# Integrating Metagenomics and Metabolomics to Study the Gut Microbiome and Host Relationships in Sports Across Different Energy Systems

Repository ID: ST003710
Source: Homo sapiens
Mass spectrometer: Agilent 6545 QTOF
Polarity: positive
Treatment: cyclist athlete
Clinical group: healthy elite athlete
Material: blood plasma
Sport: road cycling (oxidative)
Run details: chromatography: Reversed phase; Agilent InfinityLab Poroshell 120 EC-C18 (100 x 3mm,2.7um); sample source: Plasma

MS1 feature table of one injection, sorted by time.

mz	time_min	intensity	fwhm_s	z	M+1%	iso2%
666.188	2.46	1.5e3	4	-	-	-
116.080	2.46	1.3e3	4	-	-	-
189.088	2.47	6.2e3	7	-	-	-
189.100	2.47	5.0e3	6	-	-	-
116.070	2.47	2.7e3	7	-	-	-
129.056	2.47	1.3e3	5	-	-	-
222.113	2.49	1.5e3	15	-	-	-
315.080	2.52	6.6e3	23	-	-	-
105.935	2.52	5.2e3	15	-	-	-
77.941	2.57	1.8e3	9	-	-	-
118.943	2.57	1.3e3	15	-	-	-
959.965	2.64	1.5e3	25	-	-	-
261.144	2.65	2.0e3	4	-	-	-
102.091	2.70	2.4e3	16	-	-	-
104.049	2.70	1.3e3	4	-	-	-
485.359	2.74	1.7e3	19	-	-	-
123.117	2.74	1.6e3	15	-	-	-
296.150	2.77	1.4e3	4	-	-	-
162.055	2.77	1.4e3	3	-	-	-
243.006	2.79	1.7e3	23	-	-	-
99.958	2.79	1.4e3	137	-	-	-
72.961	2.79	1.4e3	458	-	-	-
244.155	2.83	2.4e3	4	-	-	-
156.975	2.83	1.5e3	12	-	-	-
134.060	2.90	2.1e3	4	-	-	-
77.039	2.92	1.6e3	6	-	-	-
132.045	2.93	1.4e3	7	-	-	-
146.060	2.95	8.1e3	4	1	15	-
118.065	2.95	5.1e3	4	-	-	-
144.081	2.95	5.0e3	4	-	-	-
143.073	2.95	3.0e3	4	-	-	-
247.145	2.95	2.7e3	5	1	27	-
281.100	2.95	1.4e3	3	-	-	-
170.060	2.95	1.3e3	4	-	-	-
115.054	2.95	1.2e3	7	-	-	-
197.129	3.02	4.4e3	4	-	-	-
120.081	3.02	2.0e3	5	-	-	-
246.170	3.10	6.1e3	5	-	-	-
160.074	3.10	1.4e3	20	-	-	-
67.998	3.12	1.6e3	49	-	-	-
187.096	3.12	1.5e3	10	-	-	-
86.060	3.13	1.5e3	13	-	-	-
118.097	3.15	1.3e3	47	-	-	-
138.066	3.16	8.4e3	4	-	-	-
246.170	3.21	9.1e3	4	-	-	-
193.140	3.21	1.4e3	10	-	-	-
105.045	3.23	3.7e3	5	-	-	-
95.049	3.23	2.9e3	4	-	-	-
202.107	3.26	3.3e3	10	-	-	-
302.196	3.26	1.6e3	7	-	-	-
102.091	3.28	3.6e3	10	-	-	-
123.117	3.28	2.5e3	10	-	-	-
122.054	3.28	1.7e3	9	-	-	-
147.076	3.33	4.5e3	4	-	-	-
136.076	3.33	4.2e3	4	-	-	-
265.119	3.33	4.0e3	4	-	-	-
303.074	3.33	3.3e3	5	-	-	-
84.045	3.33	1.8e3	4	-	-	-
129.066	3.33	1.6e3	4	-	-	-
102.055	3.33	1.4e3	11	-	-	-
100.956	3.33	1.4e3	24	-	-	-
225.131	3.41	1.3e3	20	-	-	-
165.055	3.45	1.4e3	10	-	-	-
174.186	3.46	1.7e3	34	-	-	-
112.100	3.53	1.5e3	27	-	-	-
114.128	3.54	2.7e3	4	-	-	-
119.089	3.54	1.5e3	9	-	-	-
599.390	3.59	1.5e3	8	1	49	-
93.984	3.63	1.9e3	6	-	-	-
371.228	3.64	2.0e3	7	1	38	-
280.155	3.66	5.3e3	5	-	-	-
685.391	3.66	1.6e3	6	-	-	-
599.390	3.79	3.3e3	6	1	48	12
300.200	3.79	1.3e3	6	-	-	-
346.010	3.81	2.8e3	7	-	-	-
194.974	3.81	2.1e3	4	-	-	-
179.986	3.81	2.0e3	5	-	-	-
347.016	3.81	1.7e3	7	-	-	-
123.117	3.82	1.4e3	9	-	-	-
107.049	3.84	2.8e3	13	-	-	-
87.924	3.84	1.3e3	17	-	-	-
71.950	3.89	1.5e3	17	-	-	-
432.281	3.91	4.0e3	5	-	-	-
415.254	3.91	2.5e3	5	-	-	-
173.108	3.91	1.4e3	15	-	-	-
212.118	3.92	4.7e3	4	-	-	-
119.060	3.92	1.6e3	6	-	-	-
243.006	3.94	1.4e3	24	-	-	-
97.952	4.01	1.3e3	18	-	-	-
211.145	4.02	2.8e3	4	-	-	-
118.097	4.02	1.3e3	28	-	-	-
130.065	4.06	2.1e3	6	-	-	-
97.007	4.09	1.8e3	7	-	-	-
476.307	4.12	5.2e3	5	1	24	-
67.998	4.14	1.9e3	24	-	-	-
459.279	4.14	1.7e3	4	-	-	-
243.007	4.15	1.4e3	12	-	-	-
699.407	4.19	6.7e3	7	1	47	18
350.207	4.19	1.9e3	5	-	-	-
202.108	4.19	1.8e3	6	-	-	-
216.124	4.19	1.3e3	4	-	-	-
243.147	4.20	1.5e3	4	-	-	-
453.343	4.22	8.5e3	5	1	27	-
99.958	4.24	1.7e3	52	-	-	-
130.066	4.24	1.3e3	6	-	-	-
265.981	4.27	1.6e3	4	-	-	-
520.333	4.32	7.8e3	4	1	26	-
416.248	4.32	1.3e3	5	-	-	-
222.113	4.44	1.8e3	8	-	-	-
120.081	4.45	1.4e3	7	-	-	-
564.360	4.50	6.0e3	4	1	25	-
460.275	4.55	1.6e3	3	-	-	-
97.008	4.60	2.2e3	10	-	-	-
160.076	4.60	1.4e3	9	-	-	-
130.065	4.62	8.8e3	4	-	-	-
118.065	4.62	1.7e3	3	-	-	-
188.071	4.62	1.3e3	5	-	-	-
97.953	4.63	1.4e3	6	-	-	-
103.054	4.63	1.2e3	12	-	-	-
608.386	4.67	5.8e3	4	1	39	-
566.428	4.68	7.4e3	5	1	38	-
193.087	4.72	2.5e3	4	-	-	-
504.301	4.77	3.4e3	4	1	31	-
652.411	4.80	3.8e3	3	-	-	-
149.045	4.80	3.5e3	5	-	-	-
132.079	4.80	1.3e3	4	-	-	-
151.025	4.82	3.1e3	4	-	-	-
102.091	4.82	1.7e3	4	-	-	-
112.100	4.82	1.6e3	6	-	-	-
400.217	4.88	1.3e3	6	-	-	-
548.327	4.95	3.6e3	4	-	-	-
696.439	4.95	1.8e3	5	-	-	-
299.140	4.96	2.0e3	6	-	-	-
679.512	5.01	7.6e3	4	1	51	-
114.092	5.01	2.0e3	9	-	-	-
340.261	5.01	1.3e3	8	-	-	-
119.089	5.05	1.6e3	7	-	-	-
102.947	5.06	1.4e3	6	-	-	-
67.998	5.10	1.6e3	12	-	-	-
592.354	5.11	4.8e3	4	-	-	-
444.244	5.13	1.7e3	4	-	-	-
97.953	5.15	1.4e3	8	-	-	-
396.801	5.24	5.3e3	4	2	46	-
792.596	5.24	2.8e3	4	-	-	-
93.984	5.24	2.1e3	6	-	-	-
114.091	5.24	2.0e3	6	-	-	-
636.380	5.26	6.6e3	4	1	29	-
103.054	5.28	2.8e3	4	-	-	-
488.271	5.33	3.3e3	4	-	-	-
98.994	5.33	2.6e3	15	-	-	-
99.003	5.34	2.6e3	13	-	-	-
99.012	5.34	1.4e3	15	-	-	-
601.266	5.38	4.1e3	4	1	33	-
106.992	5.38	3.0e3	29	-	-	-
680.407	5.39	5.6e3	4	1	33	-
75.974	5.41	1.3e3	6	-	-	-
453.344	5.44	6.1e3	4	2	71	-
128.951	5.46	1.3e3	10	-	-	-
87.925	5.49	1.7e3	6	-	-	-
724.432	5.51	2.8e3	4	-	-	-
299.139	5.52	4.5e3	5	-	-	-
532.296	5.52	4.2e3	4	-	-	-
300.147	5.52	3.9e3	4	-	-	-
568.245	5.52	3.9e3	4	-	-	-
286.130	5.52	3.1e3	4	-	-	-
584.262	5.52	3.0e3	4	-	-	-
285.124	5.52	2.5e3	5	-	-	-
227.118	5.52	2.2e3	4	-	-	-
77.039	5.54	1.5e3	9	-	-	-
509.886	5.59	2.3e3	4	-	-	-
117.935	5.66	1.4e3	8	-	-	-
576.323	5.67	5.3e3	4	-	-	-
566.427	5.72	2.3e3	7	-	-	-
257.190	5.74	1.7e3	4	-	-	-
67.998	5.74	1.5e3	14	-	-	-
285.184	5.74	1.3e3	4	-	-	-
243.007	5.81	1.5e3	8	-	-	-
620.349	5.82	6.5e3	5	1	46	-
331.206	5.94	1.8e3	4	-	-	-
664.375	5.95	7.1e3	4	1	39	-
72.946	5.95	2.3e3	43	-	-	-
310.202	5.95	1.3e3	8	-	-	-
347.222	5.97	1.6e3	5	-	-	-
67.998	5.99	1.7e3	7	-	-	-
416.353	6.00	8.3e3	4	-	-	-
118.943	6.04	1.4e3	7	-	-	-
708.402	6.07	6.2e3	3	1	31	-
119.089	6.09	1.3e3	18	-	-	-
122.054	6.15	1.5e3	6	-	-	-
85.945	6.17	2.3e3	6	-	-	-
752.427	6.18	3.7e3	4	-	-	-
72.946	6.18	2.3e3	47	-	-	-
102.092	6.18	1.3e3	14	-	-	-
130.065	6.20	6.7e3	4	-	-	-
77.039	6.20	2.2e3	7	-	-	-
255.211	6.22	1.6e3	4	-	-	-
112.100	6.22	1.6e3	5	-	-	-
299.140	6.22	1.3e3	5	-	-	-
87.924	6.23	1.5e3	21	-	-	-
77.941	6.27	1.4e3	14	-	-	-
310.202	6.28	6.5e3	4	-	-	-
121.064	6.30	4.7e3	7	-	-	-
327.196	6.32	3.4e3	4	-	-	-
345.206	6.32	2.8e3	4	-	-	-
207.174	6.32	1.6e3	6	-	-	-
98.951	6.33	1.3e3	9	-	-	-
255.211	6.35	1.6e3	4	-	-	-
361.201	6.37	7.5e3	4	-	-	-
332.244	6.45	4.5e3	4	-	-	-
77.039	6.51	3.3e3	6	-	-	-
121.065	6.53	8.3e3	5	1	9	-
211.096	6.53	3.7e3	4	-	-	-
105.070	6.53	3.5e3	6	-	-	-
135.080	6.53	3.5e3	4	-	-	-
150.068	6.53	2.3e3	4	-	-	-
103.054	6.53	2.3e3	4	-	-	-
346.009	6.53	2.1e3	5	-	-	-
121.072	6.53	1.4e3	113	-	-	-
109.101	6.55	2.0e3	7	-	-	-
108.057	6.55	1.3e3	4	-	-	-
312.217	6.56	1.3e3	5	-	-	-
585.375	6.56	1.3e3	15	-	-	-
194.118	6.58	4.3e3	137	-	-	-
100.956	6.61	1.7e3	30	-	-	-
302.233	6.66	6.8e3	4	1	12	-
221.190	6.66	3.0e3	9	1	14	-
117.935	6.66	1.7e3	11	-	-	-
222.113	6.68	1.8e3	11	-	-	-
77.039	6.78	1.7e3	13	-	-	-
157.050	6.81	2.0e3	5	-	-	-
299.110	6.83	3.2e3	4	-	-	-
106.943	6.88	1.6e3	15	-	-	-
270.280	6.89	2.4e3	4	-	-	-
102.091	6.91	1.7e3	7	-	-	-
67.998	6.91	1.6e3	12	-	-	-
299.137	6.94	1.4e3	5	-	-	-
209.153	6.99	1.3e3	6	-	-	-
253.195	7.01	4.5e3	4	-	-	-
113.964	7.01	2.8e3	8	-	-	-
464.120	7.01	2.1e3	4	-	-	-
270.198	7.01	1.7e3	4	-	-	-
505.145	7.01	1.6e3	4	1	34	-
121.072	7.01	1.4e3	37	-	-	-
116.972	7.03	1.5e3	11	-	-	-
191.071	7.04	1.6e3	3	-	-	-
72.946	7.16	2.0e3	130	-	-	-
225.134	7.16	1.4e3	4	-	-	-
198.186	7.17	4.6e3	4	-	-	-
226.180	7.17	4.2e3	3	-	-	-
151.075	7.19	4.1e3	4	-	-	-
358.258	7.22	1.8e3	6	-	-	-
107.086	7.22	1.4e3	12	-	-	-
255.160	7.24	1.7e3	5	-	-	-
294.167	7.26	3.1e3	4	-	-	-
347.223	7.27	4.0e3	4	-	-	-
109.101	7.27	1.6e3	7	-	-	-
283.242	7.29	3.6e3	5	-	-	-
77.039	7.32	2.2e3	7	-	-	-
358.260	7.36	2.3e3	5	-	-	-
105.034	7.36	1.4e3	11	-	-	-
132.066	7.36	1.3e3	5	-	-	-
128.951	7.41	1.3e3	10	-	-	-
77.941	7.42	1.9e3	8	-	-	-
255.211	7.47	4.3e3	4	-	-	-
246.153	7.49	4.3e3	7	-	-	-
102.055	7.49	1.6e3	11	-	-	-
273.221	7.49	1.5e3	4	-	-	-
414.301	7.50	1.9e3	6	-	-	-
737.956	7.52	7.6e3	11	-	-	-
948.655	7.52	6.9e3	8	-	-	-
805.061	7.52	4.4e3	10	-	-	-
804.685	7.52	2.6e3	7	1	30	-
139.039	7.52	2.0e3	4	-	-	-
163.076	7.52	1.9e3	3	-	-	-
715.831	7.52	1.9e3	11	-	-	-
664.360	7.52	1.8e3	7	-	-	-
1072.575	7.52	1.7e3	6	3	208	-
116.973	7.52	1.6e3	16	-	-	-
919.924	7.54	5.2e3	10	-	-	-
805.186	7.54	4.2e3	9	-	-	-
804.936	7.54	4.1e3	12	-	-	-
512.268	7.54	3.3e3	4	-	-	-
804.813	7.54	3.0e3	8	2	94	-
737.291	7.54	2.3e3	8	-	-	-
948.139	7.54	2.2e3	11	-	-	-
737.896	7.54	2.1e3	10	2	53	-
805.560	7.54	1.3e3	12	-	-	-
829.447	7.55	8.8e3	9	1	33	-
947.795	7.55	7.6e3	10	1	43	-
830.200	7.55	7.5e3	10	-	-	-
830.326	7.55	5.7e3	6	-	-	-
663.965	7.55	5.3e3	9	-	-	-
664.164	7.55	5.0e3	7	-	-	-
664.063	7.55	4.5e3	9	-	-	-
919.783	7.55	3.9e3	10	-	-	-
664.264	7.55	3.7e3	6	-	-	-
829.877	7.55	2.8e3	10	-	-	-
829.757	7.55	2.6e3	11	-	-	-
920.209	7.55	2.4e3	8	-	-	-
948.279	7.55	2.3e3	14	-	-	-
948.429	7.55	1.8e3	7	-	-	-
715.391	7.55	1.8e3	8	3	173	-
920.069	7.57	4.9e3	8	-	-	-
568.245	7.57	4.8e3	4	1	40	-
738.069	7.57	4.4e3	11	-	-	-
919.638	7.57	3.7e3	8	1	15	-
257.226	7.57	3.2e3	4	-	-	-
919.495	7.57	2.6e3	11	1	45	-
715.612	7.57	2.4e3	8	-	-	-
299.140	7.59	5.6e3	4	-	-	-
584.262	7.59	4.2e3	4	-	-	-
583.255	7.59	2.8e3	4	-	-	-
947.654	7.59	2.5e3	8	2	67	-
829.323	7.59	2.4e3	9	-	-	-
737.783	7.59	2.2e3	13	2	85	-
638.181	7.59	1.8e3	4	-	-	-
664.465	7.59	1.7e3	15	-	-	-
805.434	7.59	1.4e3	19	-	-	-
603.695	7.59	1.3e3	11	-	-	-
737.400	7.60	6.0e3	13	1	19	-
829.628	7.60	1.9e3	10	2	78	-
715.498	7.60	1.4e3	10	-	-	-
357.280	7.60	1.2e3	10	-	-	-
920.352	7.62	2.0e3	10	-	-	-
663.761	7.62	1.6e3	13	-	-	-
1073.084	7.64	1.8e3	6	-	-	-
209.117	7.65	2.9e3	5	-	-	-
1047.722	7.65	1.6e3	8	-	-	-
251.128	7.65	1.5e3	5	-	-	-
836.439	7.65	1.3e3	9	-	-	-
1047.732	7.67	2.0e3	10	-	-	-
1047.949	7.67	1.7e3	6	-	-	-
1047.505	7.67	1.4e3	4	3	158	-
643.380	7.69	6.9e3	4	1	29	-
626.354	7.69	4.4e3	5	1	51	-
414.301	7.69	2.5e3	7	-	-	-
608.342	7.69	2.3e3	4	-	-	-
266.247	7.69	2.0e3	3	-	-	-
972.268	7.70	1.6e3	5	-	-	-
1079.963	7.72	1.6e3	5	-	-	-
1079.850	7.74	1.9e3	8	3	102	-
1080.074	7.74	1.5e3	7	-	-	-
1080.292	7.74	1.5e3	10	-	-	-
274.093	7.74	1.3e3	9	-	-	-
222.113	7.75	1.6e3	6	-	-	-
165.055	7.75	1.3e3	14	-	-	-
383.152	7.79	8.7e3	4	1	26	-
177.127	7.80	3.7e3	4	-	-	-
149.023	7.80	2.8e3	5	-	-	-
360.274	7.80	2.1e3	3	-	-	-
585.271	7.82	5.4e3	4	1	38	-
1072.911	7.82	1.3e3	12	-	-	-
275.201	7.85	4.1e3	4	-	-	-
198.185	7.87	4.0e3	5	-	-	-
233.190	7.87	2.1e3	5	-	-	-
207.174	7.88	2.4e3	36	-	-	-
360.275	7.88	2.3e3	3	1	16	-
804.939	7.92	1.5e3	7	-	-	-
249.222	7.93	2.2e3	16	-	-	-
117.935	7.97	2.0e3	4	-	-	-
334.123	7.98	4.4e3	5	-	-	-
318.078	7.98	3.7e3	4	-	-	-
147.081	7.98	2.5e3	5	-	-	-
261.080	7.98	2.4e3	4	-	-	-
384.273	7.98	2.2e3	3	-	-	-
498.170	7.98	1.5e3	4	-	-	-
293.097	7.98	1.4e3	5	-	-	-
107.049	8.00	6.3e3	6	-	-	-
295.064	8.00	2.9e3	5	-	-	-
123.117	8.02	1.5e3	11	-	-	-
205.123	8.02	1.5e3	8	-	-	-
223.133	8.03	7.5e3	4	-	-	-
211.170	8.03	2.0e3	9	-	-	-
737.963	8.05	1.5e3	4	-	-	-
193.159	8.05	1.4e3	15	-	-	-
109.101	8.07	3.9e3	10	-	-	-
228.196	8.08	1.6e3	9	-	-	-
250.178	8.10	3.1e3	12	-	-	-
340.249	8.10	3.1e3	4	-	-	-
93.984	8.10	1.6e3	49	-	-	-
95.086	8.10	1.6e3	14	-	-	-
175.148	8.10	1.6e3	17	-	-	-
133.102	8.10	1.4e3	9	-	-	-
195.101	8.15	2.0e3	4	-	-	-
737.515	8.15	1.6e3	7	-	-	-
104.107	8.17	1.8e3	10	-	-	-
279.094	8.18	5.8e3	6	1	24	-
225.044	8.18	4.3e3	4	-	-	-
223.064	8.18	2.2e3	6	-	-	-
262.217	8.20	2.4e3	4	-	-	-
77.039	8.21	4.4e3	6	-	-	-
67.998	8.21	1.6e3	44	-	-	-
330.265	8.23	3.7e3	5	-	-	-
534.316	8.23	1.9e3	7	-	-	-
991.724	8.25	1.2e3	4	-	-	-
225.196	8.28	3.2e3	4	-	-	-
718.279	8.28	1.3e3	6	2	77	-
89.940	8.30	3.0e3	10	-	-	-
251.183	8.30	1.4e3	5	-	-	-
289.216	8.31	3.8e3	4	-	-	-
